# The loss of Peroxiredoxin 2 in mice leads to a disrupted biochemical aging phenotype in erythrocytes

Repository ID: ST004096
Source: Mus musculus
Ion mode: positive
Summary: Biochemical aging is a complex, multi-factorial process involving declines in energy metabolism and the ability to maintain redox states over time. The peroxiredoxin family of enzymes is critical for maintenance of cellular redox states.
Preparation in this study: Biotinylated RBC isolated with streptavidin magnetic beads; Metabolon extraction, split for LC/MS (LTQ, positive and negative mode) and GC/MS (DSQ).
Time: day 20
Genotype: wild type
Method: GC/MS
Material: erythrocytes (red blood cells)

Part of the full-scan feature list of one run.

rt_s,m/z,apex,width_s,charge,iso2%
319,216.2,1.3e5,1,1,-
319,119.1,1.3e5,1,-,-
319,79.1,1.3e5,1,-,-
319,114.1,9.7e4,1,-,-
319,132.8,9.1e4,2,-,-
319,191.0,8.4e4,1,-,-
319,187.3,8.0e4,2,-,-
319,70.1,8.0e4,3,-,-
319,117.2,7.6e4,1,-,-
319,116.1,6.3e4,2,-,-
319,71.2,6.2e4,3,-,-
319,188.2,2.1e5,2,-,-
319,133.2,2.0e5,2,-,-
319,57.2,1.7e5,1,-,-
319,51.2,1.4e5,1,-,-
319,66.1,9.9e4,2,-,-
319,64.4,9.3e4,1,-,-
319,115.1,8.8e4,1,-,-
319,50.5,8.8e4,1,-,-
319,103.1,8.5e4,1,-,-
319,63.2,8.3e4,1,-,-
319,52.1,7.1e4,2,-,-
319,145.2,6.1e4,1,-,-
319,53.1,5.9e4,1,-,-
320,89.2,1.4e5,2,-,-
320,130.9,6.4e4,3,-,-
320,205.8,7.1e4,2,-,-
320,193.2,6.8e4,5,-,-
320,187.7,6.2e4,2,-,-
321,69.1,1.0e5,3,-,-
322,148.5,9.0e4,3,-,-
322,188.2,2.3e5,2,-,-
322,144.2,2.2e5,1,-,-
322,202.2,1.2e5,1,-,-
322,193.2,7.4e4,2,-,-
322,189.3,6.9e4,2,-,-
322,187.2,6.9e4,2,-,-
323,145.2,9.8e4,2,-,-
323,71.2,7.6e4,2,-,-
324,51.2,6.1e4,1,-,-
325,209.1,1.6e5,1,1,-
325,276.3,1.5e5,1,-,-
325,132.1,1.4e5,1,-,-
325,262.2,1.2e5,1,-,-
325,247.2,1.2e5,1,-,-
325,277.3,7.9e4,1,-,-
325,174.9,7.7e4,1,-,-
325,246.3,7.0e4,1,-,-
325,171.1,2.6e5,1,1,-
325,245.2,2.2e5,1,-,-
325,191.1,2.1e5,1,-,-
325,145.2,1.9e5,1,-,-
325,133.0,1.8e5,1,-,-
325,130.1,1.7e5,1,-,-
325,131.1,1.6e5,1,-,-
325,100.1,1.5e5,1,-,-
325,249.1,1.5e5,1,-,-
325,59.1,1.5e5,2,-,-
325,232.1,1.5e5,1,-,-
325,76.1,1.5e5,5,-,-
325,226.2,1.5e5,1,-,-
325,205.1,1.4e5,1,-,-
325,173.1,1.2e5,1,-,-
325,149.2,1.2e5,2,-,-
325,170.1,1.1e5,1,-,-
325,250.1,1.1e5,1,-,-
325,193.0,9.8e4,2,-,-
325,263.2,8.6e4,1,-,-
325,340.2,8.2e4,1,1,25
325,204.3,7.9e4,1,-,-
325,98.6,7.8e4,1,-,-
325,150.4,7.7e4,2,-,-
325,172.3,7.2e4,2,-,-
325,295.2,6.1e4,1,-,-
325,168.1,1.5e5,1,-,-
325,189.2,1.2e5,1,-,-
325,224.2,1.1e5,1,-,-
325,144.2,9.6e4,1,-,-
325,159.1,8.3e4,2,-,-
325,116.2,7.9e4,1,-,-
325,78.1,7.6e4,2,-,-
325,115.4,7.2e4,2,-,-
325,203.8,5.9e4,1,-,-
325,233.2,5.9e4,1,-,-
326,85.1,5.9e4,2,-,-
327,81.3,7.5e4,2,-,-
327,98.1,2.0e5,2,-,-
327,125.0,1.3e5,2,-,-
327,68.1,7.4e4,3,-,-
327,190.6,6.0e4,2,-,-
327,112.1,1.7e5,2,1,-
327,82.1,7.4e4,2,-,-
327,97.3,7.2e4,2,-,-
327,54.3,7.1e4,2,-,-
327,124.7,6.8e4,1,-,-
327,86.1,1.4e5,1,-,-
327,57.2,8.0e4,2,-,-
327,96.3,7.4e4,1,-,-
328,55.2,8.4e4,3,-,-
328,65.9,7.4e4,2,-,-
328,68.6,6.2e4,2,-,-
329,280.9,1.0e5,1,-,-
329,211.0,8.5e4,2,-,-
329,146.3,6.9e4,2,-,-
330,132.7,6.1e4,2,-,-
330,206.0,6.4e4,2,-,-
330,58.1,1.2e5,5,-,-
331,96.3,6.1e4,1,-,-
332,144.3,6.9e4,2,-,-
332,283.3,6.4e4,1,-,-
333,96.1,9.3e4,1,-,-
333,392.4,9.3e4,2,-,-
333,131.0,1.1e5,2,-,-
333,119.1,6.8e4,2,-,-
333,208.1,1.8e5,2,-,-
333,188.3,1.6e5,2,-,-
333,227.2,1.1e5,1,1,17
334,223.2,2.5e5,2,-,-
334,100.1,2.3e5,1,1,16
334,188.0,1.9e5,2,-,-
334,249.2,1.8e5,1,-,-
334,205.1,1.5e5,2,-,-
334,59.1,1.5e5,1,1,-
334,189.1,1.5e5,1,-,-
334,209.1,1.4e5,2,1,-
334,250.2,1.3e5,1,1,-
334,132.9,1.2e5,2,-,-
334,145.8,1.0e5,2,-,-
334,193.1,9.9e4,1,1,-
334,145.2,8.4e4,1,-,-
334,252.1,7.3e4,1,1,-
334,86.1,7.0e4,1,-,-
334,232.2,6.8e4,1,-,-
334,151.2,6.2e4,2,-,-
334,148.1,2.2e5,1,-,-
334,206.1,1.7e5,1,-,-
334,216.1,1.1e5,2,-,-
334,120.1,9.7e4,2,-,-
334,168.2,7.3e4,2,-,-
334,77.9,6.3e4,1,-,-
334,50.4,7.9e4,1,-,-
334,146.5,7.8e4,2,-,-
335,282.2,7.2e4,2,-,-
336,206.6,1.2e5,2,-,-
336,190.9,7.2e4,2,-,-
336,96.1,8.5e4,2,-,-
337,198.1,1.7e5,1,-,-
337,115.2,7.2e4,2,-,-
338,145.8,2.0e5,2,-,-
338,71.3,8.3e4,2,-,-
338,133.1,2.2e5,1,-,-
338,131.1,2.0e5,2,-,-
338,191.2,1.5e5,2,-,-
338,177.1,1.4e5,2,-,-
338,59.2,1.3e5,2,-,-
338,266.1,1.3e5,1,-,-
338,150.2,1.1e5,1,-,-
338,58.1,1.0e5,1,-,-
338,243.2,1.0e5,1,-,-
338,152.1,9.8e4,1,-,-
338,241.9,8.1e4,1,-,-
338,78.0,6.7e4,2,-,-
338,189.2,6.3e4,2,-,-
338,194.1,5.9e4,1,-,-
338,281.1,2.0e5,2,1,23
338,100.0,1.8e5,2,-,-
338,221.2,1.2e5,2,-,-
338,193.1,1.1e5,2,-,-
338,145.1,8.2e4,1,-,-
338,242.3,7.5e4,2,-,-
338,104.0,7.3e4,1,-,-
338,132.4,6.6e4,2,-,-
338,195.2,6.2e4,1,-,-
338,282.4,8.5e4,2,-,-
338,170.1,6.3e4,2,-,-
339,280.3,7.3e4,1,-,-
340,187.8,8.0e4,1,-,-
340,73.9,9.7e4,2,-,-
340,96.2,7.6e4,3,-,-
341,170.2,7.2e4,1,-,-
341,193.1,6.9e4,2,-,-
341,71.2,8.8e4,2,-,-
342,99.3,1.4e5,1,-,-
342,56.1,9.0e4,2,-,-
342,98.3,8.6e4,1,-,-
342,70.1,9.6e4,1,-,-
342,187.8,9.9e4,2,-,-
343,146.6,1.7e5,2,-,-
343,86.2,1.0e5,1,-,-
343,133.2,6.1e4,4,-,-
343,144.2,6.7e4,1,-,-
344,66.0,6.9e4,1,-,-
344,71.9,6.7e4,3,-,-
344,59.1,9.1e4,3,-,-
344,117.2,6.9e4,3,-,-
345,202.2,1.2e5,2,-,-
345,57.3,7.1e4,2,-,-
345,129.8,1.5e5,2,-,-
345,174.1,8.7e4,1,-,-
345,131.1,8.4e4,2,-,-
